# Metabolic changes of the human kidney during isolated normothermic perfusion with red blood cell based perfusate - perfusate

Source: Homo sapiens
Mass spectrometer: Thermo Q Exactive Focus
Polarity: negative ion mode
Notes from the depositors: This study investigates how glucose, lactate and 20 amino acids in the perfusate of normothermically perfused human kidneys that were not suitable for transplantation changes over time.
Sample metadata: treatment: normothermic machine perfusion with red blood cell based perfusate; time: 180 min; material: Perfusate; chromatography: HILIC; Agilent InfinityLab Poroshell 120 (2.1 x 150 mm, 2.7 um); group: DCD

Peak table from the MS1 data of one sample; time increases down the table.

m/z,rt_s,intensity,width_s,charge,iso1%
306.993,497,4.1e4,26,-,-
308.098,497,2.1e5,7,1,15
119.070,497,3.6e4,25,-,-
310.150,497,1.2e5,31,-,-
549.184,497,3.3e4,19,-,-
227.960,497,2.7e4,7,-,-
310.114,498,1.7e5,7,1,14
183.076,498,1.7e5,27,-,-
279.089,498,1.3e5,27,-,-
227.077,498,1.2e5,20,1,14
278.093,498,3.5e4,26,-,-
239.030,498,2.7e4,23,-,-
210.038,498,2.8e4,5,-,-
282.252,498,2.6e4,34,-,-
468.158,498,2.7e4,27,-,-
242.096,499,1.2e5,26,1,22
376.164,499,9.4e4,25,-,-
363.150,499,3.9e4,17,-,-
323.096,499,4.4e4,25,-,-
466.142,499,4.3e4,43,-,-
280.997,499,1.1e5,30,-,-
207.068,499,5.3e4,28,-,-
203.054,500,9.6e4,27,-,-
373.141,500,4.0e4,13,-,-
119.071,501,3.0e4,2,-,-
232.105,501,2.8e4,21,-,-
372.140,502,1.5e5,18,-,-
119.000,502,3.8e4,10,-,-
375.059,502,4.3e4,22,-,-
127.076,502,1.2e5,9,-,-
71.014,503,2.1e5,1,-,-
147.045,503,6.3e4,14,-,-
215.129,503,4.9e4,9,-,-
131.010,503,2.7e4,175,-,-
451.157,503,2.6e4,17,-,-
346.150,503,1.2e5,18,-,-
125.900,503,4.3e4,9,-,-
367.135,503,3.7e4,7,-,-
141.067,504,4.1e4,8,-,-
246.074,504,4.0e4,7,-,-
365.120,505,6.1e4,6,-,-
326.088,505,3.6e4,8,-,-
284.049,505,9.2e4,29,-,-
125.900,507,4.1e4,4,-,-
432.136,508,3.0e4,17,-,-
312.166,508,5.3e4,24,-,-
125.900,508,4.3e4,14,-,-
140.986,510,8.0e4,20,-,-
348.041,512,3.3e4,15,-,-
173.045,514,5.9e4,10,-,-
119.001,514,3.1e4,5,-,-
417.173,516,3.5e4,18,-,-
212.090,517,8.1e4,21,-,-
226.075,517,5.7e4,14,-,-
346.993,517,2.9e4,7,-,-
303.085,517,2.7e4,20,-,-
187.072,518,1.9e5,21,-,-
132.091,519,3.2e4,14,-,-
250.068,519,3.0e4,24,-,-
140.986,520,8.4e4,3,-,-
125.900,524,4.1e4,5,-,-
119.001,526,2.9e4,5,-,-
213.004,526,3.3e4,55,-,-
125.900,527,3.5e4,9,-,-
134.973,528,2.9e4,53,-,-
279.089,529,1.3e5,2,-,-
140.986,530,8.5e4,7,-,-
186.017,530,2.6e4,29,-,-
201.113,531,4.5e4,18,-,-
98.967,532,7.8e4,140,-,-
123.027,532,3.3e4,59,-,-
299.070,532,4.0e4,12,-,-
140.986,533,8.1e4,3,-,-
490.169,533,5.2e4,12,-,-
285.086,533,4.4e4,12,-,-
144.045,535,3.4e4,27,-,-
158.061,536,4.9e4,16,-,-
119.069,536,3.6e4,5,-,-
125.900,537,3.5e4,8,-,-
96.986,537,5.8e4,4,-,-
171.077,538,5.0e4,30,-,-
306.130,539,4.1e4,37,-,-
180.957,539,3.6e4,80,-,-
154.966,541,1.8e5,12,-,-
140.986,541,8.8e4,5,-,-
244.032,542,2.6e4,16,-,-
125.900,542,3.2e4,7,-,-
243.135,542,6.5e4,50,-,-
149.047,543,8.0e4,16,-,-
150.039,544,6.8e4,21,-,-
328.107,545,6.9e4,20,-,-
119.000,545,3.9e4,11,-,-
233.021,545,2.8e4,13,-,-
96.986,545,5.7e4,16,-,-
125.900,546,2.7e4,5,-,-
330.122,547,3.2e4,12,-,-
230.047,547,4.4e4,16,-,-
287.082,547,9.9e4,57,-,-
214.022,548,5.3e4,55,-,-
119.069,549,3.7e4,7,-,-
125.900,549,2.7e4,4,-,-
119.001,549,3.2e4,7,-,-
140.986,549,9.3e4,7,-,-
176.984,549,7.5e4,103,-,-
125.900,553,2.9e4,6,-,-
209.041,555,3.1e4,32,-,-
140.986,555,9.6e4,2,-,-
292.115,555,7.8e4,30,-,-
119.070,555,3.8e4,5,-,-
140.986,556,9.6e4,8,-,-
119.000,557,3.8e4,2,-,-
185.057,559,1.1e5,15,-,-
96.986,560,5.9e4,15,-,-
283.078,562,3.4e4,74,-,-
218.103,566,3.6e4,28,-,-
140.986,567,9.6e4,11,-,-
489.134,567,3.4e4,16,-,-
265.044,568,2.3e5,13,-,-
276.054,568,7.3e4,14,-,-
467.153,568,1.4e5,15,-,-
202.048,568,7.6e4,16,-,-
360.130,568,4.0e4,15,-,-
403.158,568,3.7e4,12,-,-
262.070,569,1.7e5,16,-,-
383.122,569,6.3e4,12,1,24
468.156,570,3.4e4,14,-,-
238.025,570,3.5e4,16,-,-
198.075,571,9.5e4,19,-,-
96.986,571,5.2e4,5,-,-
411.093,571,3.8e4,11,-,-
117.075,571,1.5e5,19,-,-
126.003,571,5.4e4,13,-,-
122.025,571,2.7e4,7,-,-
131.038,572,8.0e4,17,-,-
163.040,572,3.8e4,15,-,-
225.052,572,2.8e4,17,-,-
230.123,572,3.3e4,29,-,-
115.921,573,4.8e4,82,-,-
91.004,574,4.8e4,54,-,-
141.061,575,2.8e4,24,-,-
180.030,576,2.7e4,26,-,-
187.097,577,2.4e5,13,-,-
332.084,577,2.2e5,89,-,-
105.019,577,1.6e5,35,-,-
140.986,577,9.8e4,3,-,-
188.101,578,2.6e4,11,-,-
157.976,578,4.7e4,109,-,-
225.015,579,3.4e4,18,-,-
96.986,579,5.1e4,4,-,-
115.059,579,5.4e4,13,-,-
119.001,580,3.3e4,8,-,-
254.961,580,2.6e4,82,-,-
96.986,581,4.8e4,6,-,-
333.087,581,2.6e4,76,-,-
196.059,581,5.9e4,12,-,-
119.000,581,4.3e4,12,-,-
140.972,581,3.1e4,25,-,-
140.986,582,9.6e4,21,-,-
128.004,582,2.8e4,45,-,-
142.975,584,2.9e4,49,-,-
119.071,584,3.7e4,9,-,-
171.077,584,3.6e4,12,-,-
220.971,585,7.8e4,90,-,-
209.004,585,3.2e4,26,-,-
180.078,585,2.8e4,61,-,-
129.039,586,3.2e4,35,-,-
346.993,586,2.3e5,14,1,14
213.013,586,5.4e4,27,-,-
135.030,586,5.2e4,7,-,-
148.970,586,2.6e4,61,-,-
130.957,587,3.3e4,84,-,-
158.989,589,3.5e4,61,-,-
208.935,589,3.7e4,74,-,-
135.030,591,7.8e4,4,-,-
129.019,591,1.0e5,12,-,-
141.063,591,3.0e4,9,-,-
135.030,592,8.8e4,3,-,-
96.986,592,5.0e4,39,-,-
232.979,592,8.3e4,85,-,-
173.957,592,4.3e4,76,-,-
144.975,592,3.9e4,55,-,-
140.972,593,3.7e4,9,-,-
222.968,593,3.1e4,90,-,-
326.109,593,2.8e4,39,-,-
101.981,594,5.1e4,30,-,-
332.047,594,3.9e4,48,-,-
428.103,594,1.4e5,100,-,-
153.992,594,4.4e4,275,-,-
224.096,594,6.5e4,124,-,-
143.991,596,4.7e4,41,-,-
143.021,596,1.2e5,92,-,-
145.971,596,2.7e4,36,-,-
119.001,597,4.4e4,15,-,-
119.071,597,3.7e4,9,-,-
450.085,597,5.8e4,45,-,-
204.971,597,3.0e4,32,-,-
223.020,598,1.5e5,47,-,-
181.009,598,8.6e4,71,-,-
154.947,598,5.1e4,86,-,-
102.056,598,2.8e4,14,-,-
135.030,599,1.2e5,5,-,-
140.986,599,6.2e4,6,-,-
141.061,600,3.4e4,16,-,-
368.081,601,1.8e5,121,-,-
392.042,601,3.5e4,54,-,-
429.106,601,2.6e4,74,-,-
236.971,601,1.2e5,70,-,-
235.974,602,1.9e5,62,-,-
217.003,602,1.7e5,50,-,-
122.033,602,2.9e4,7,-,-
105.019,603,2.0e5,26,-,-
119.001,603,4.1e4,6,-,-
140.973,603,2.9e4,6,-,-
135.030,603,1.4e5,4,-,-
135.030,604,1.4e5,5,-,-
122.033,604,2.8e4,4,-,-
201.025,605,7.7e4,52,-,-
187.072,607,1.4e5,43,1,8
116.035,607,7.4e4,78,-,-
122.033,610,3.3e4,3,-,-
123.989,610,6.8e4,158,-,-
119.069,611,4.6e4,16,-,-
122.032,611,2.7e4,2,-,-
171.066,612,1.9e5,32,-,-
284.919,613,3.6e4,92,-,-
124.025,613,3.6e4,22,-,-
119.000,614,4.5e4,23,-,-
187.097,615,1.1e5,21,-,-
135.030,615,1.7e5,7,-,-
105.019,616,1.8e5,5,-,-
122.033,616,3.5e4,7,-,-
135.030,618,1.9e5,3,-,-
158.046,619,1.6e5,38,-,-
119.070,620,4.8e4,11,-,-
154.966,620,2.0e5,13,-,-
105.019,620,2.0e5,53,-,-
184.994,621,4.5e4,136,-,-
127.076,621,2.8e4,36,-,-
119.001,622,3.7e4,7,-,-
122.033,622,4.4e4,3,-,-
172.098,622,2.7e4,63,-,-
135.030,623,2.1e5,5,-,-
158.046,623,1.6e5,3,-,-
160.061,624,8.4e4,98,-,-
173.072,624,4.4e4,219,-,-
187.965,624,1.1e5,14,-,-
144.030,624,6.1e4,41,-,-
149.045,624,5.8e4,41,-,-
244.055,624,5.4e4,17,-,-
157.971,624,4.5e4,40,-,-
122.033,624,4.3e4,2,-,-
248.989,624,3.8e4,58,-,-
130.051,624,3.7e4,20,-,-
177.077,624,3.6e4,32,-,-
72.993,624,2.9e4,41,-,-
158.046,624,1.7e5,27,-,-
137.035,624,8.5e4,60,-,-
364.019,624,4.8e4,10,-,-
201.113,624,4.5e4,17,-,-
135.030,625,2.3e5,4,-,-
184.028,625,1.3e5,11,-,-
375.126,626,1.7e5,14,-,-
145.098,626,1.3e5,145,-,-
119.069,626,4.2e4,2,-,-
96.986,626,4.0e4,1,-,-
132.030,626,3.5e4,69,-,-
249.986,626,3.5e4,54,-,-
89.037,626,3.2e4,13,-,-
174.012,626,1.9e5,25,-,-
157.050,626,1.6e5,59,-,-
160.081,626,5.0e4,17,-,-
100.934,626,2.8e4,15,-,-
172.061,626,3.5e4,73,-,-
199.070,626,2.9e4,9,-,-
200.054,627,1.0e5,14,-,-
132.923,627,7.3e4,16,-,-
293.176,627,4.3e4,33,-,-
119.070,627,4.1e4,4,-,-
304.078,627,7.1e4,135,-,-
181.014,627,3.3e4,13,-,-
119.000,627,4.4e4,12,-,-
116.921,627,4.3e4,14,-,-
126.019,627,2.6e4,35,-,-
191.056,628,6.9e4,35,-,-
264.002,628,3.2e4,15,-,-
308.060,628,5.5e4,65,-,-
186.077,629,1.1e5,52,-,-
193.035,629,2.4e5,20,-,-
119.054,629,1.5e5,15,1,14
298.114,629,7.7e4,16,-,-
214.039,629,6.5e4,15,-,-
175.013,629,3.5e4,23,-,-
304.052,630,1.7e5,16,-,-
259.091,630,1.2e5,11,-,-
292.016,630,9.2e4,15,-,-
217.976,630,3.4e4,14,-,-
308.098,630,3.2e4,21,-,-
370.061,630,8.7e4,70,-,-
404.105,630,3.8e4,38,-,-
72.009,630,3.0e4,14,-,-
405.137,631,7.0e4,14,-,-
286.042,631,4.1e4,15,-,-
202.033,631,3.5e4,14,-,-
135.030,631,1.8e5,2,-,-
96.986,632,4.1e4,4,-,-
201.040,633,2.8e4,29,-,-
271.102,633,6.6e4,9,-,-
96.986,634,3.9e4,2,-,-
212.066,634,6.1e4,8,-,-
217.108,634,5.8e4,25,-,-
173.056,635,2.9e4,16,-,-
125.900,635,2.9e4,6,-,-
215.040,636,1.2e5,9,-,-
122.033,636,4.3e4,3,-,-
143.035,636,7.4e4,28,-,-
182.068,636,3.8e4,42,-,-
417.148,636,8.4e4,10,1,18
283.113,636,3.1e4,7,-,-
135.030,637,1.4e5,15,-,-
152.044,637,6.4e4,11,-,-
96.986,637,3.9e4,3,-,-
125.900,637,3.2e4,2,-,-
119.069,638,4.8e4,11,-,-
122.033,638,4.4e4,2,-,-
188.112,640,2.8e4,12,-,-
142.979,641,7.0e4,43,-,-
125.900,641,3.2e4,8,-,-
158.993,641,3.1e4,33,-,-
96.986,641,3.6e4,5,-,-
153.032,641,3.0e4,17,-,-
157.014,641,2.8e4,33,-,-
144.030,642,3.9e4,11,-,-
152.986,642,3.5e4,11,-,-
217.072,642,2.9e4,24,-,-
188.101,643,4.7e4,12,-,-
122.033,643,4.1e4,3,-,-
235.953,643,1.5e5,44,-,-
171.030,643,2.7e4,30,-,-
96.986,644,3.9e4,4,-,-
185.082,644,2.6e4,37,-,-
203.056,644,1.1e5,14,-,-
173.045,644,8.5e4,26,-,-
119.069,644,4.5e4,3,-,-
230.039,645,2.1e5,8,-,-
165.040,645,7.5e4,66,-,-
216.024,645,6.8e4,8,-,-
189.013,645,6.8e4,9,-,-
159.030,646,5.7e4,19,-,-
278.000,646,5.6e4,8,-,-
132.030,646,4.4e4,2,-,-
215.092,646,2.9e4,29,-,-
331.063,646,9.0e4,8,-,-
227.065,646,6.5e4,12,-,-
250.104,646,4.1e4,10,-,-
119.001,646,4.0e4,4,-,-
201.077,646,3.7e4,18,-,-
127.051,646,1.7e5,12,-,-
319.027,646,7.2e4,7,-,-
272.086,646,7.0e4,7,-,-
290.037,646,6.4e4,9,-,-
313.113,646,6.4e4,6,-,-
173.093,646,5.0e4,32,-,-
317.047,646,3.3e4,7,-,-
231.060,646,3.3e4,5,-,-
299.097,647,3.7e4,6,-,-
263.114,647,3.6e4,14,-,-
200.023,647,3.2e4,8,-,-
98.972,647,8.3e4,31,-,-
125.900,647,2.9e4,10,-,-
167.044,648,7.1e4,11,-,-
96.986,648,4.1e4,9,-,-
203.092,648,3.9e4,16,-,-
291.131,648,3.5e4,6,-,-
113.036,648,7.0e4,14,-,-
186.038,648,5.0e4,13,-,-
187.025,648,4.2e4,26,-,-
219.087,648,3.4e4,11,-,-
74.025,648,1.6e5,14,-,-
114.020,648,5.3e4,20,-,-
237.949,648,5.1e4,18,-,-
208.057,649,9.7e4,5,-,-
146.059,649,4.1e4,11,-,-
187.061,649,4.0e4,27,-,-
231.087,649,3.9e4,18,-,-
167.023,649,2.6e4,22,-,-
292.115,649,7.5e4,4,-,-
132.049,649,5.8e4,13,-,-
241.059,649,5.0e4,4,-,-
209.041,649,3.5e4,3,-,-
182.987,649,3.0e4,7,-,-
138.971,649,1.3e5,6,-,-
202.012,649,8.4e4,3,-,-
218.067,649,6.5e4,7,-,-
157.986,649,5.3e4,4,-,-
161.009,649,5.3e4,10,-,-
200.997,649,4.8e4,5,-,-
161.913,649,3.9e4,4,-,-
203.960,649,3.7e4,6,-,-
289.104,649,3.2e4,6,-,-
160.025,650,1.2e5,10,-,-
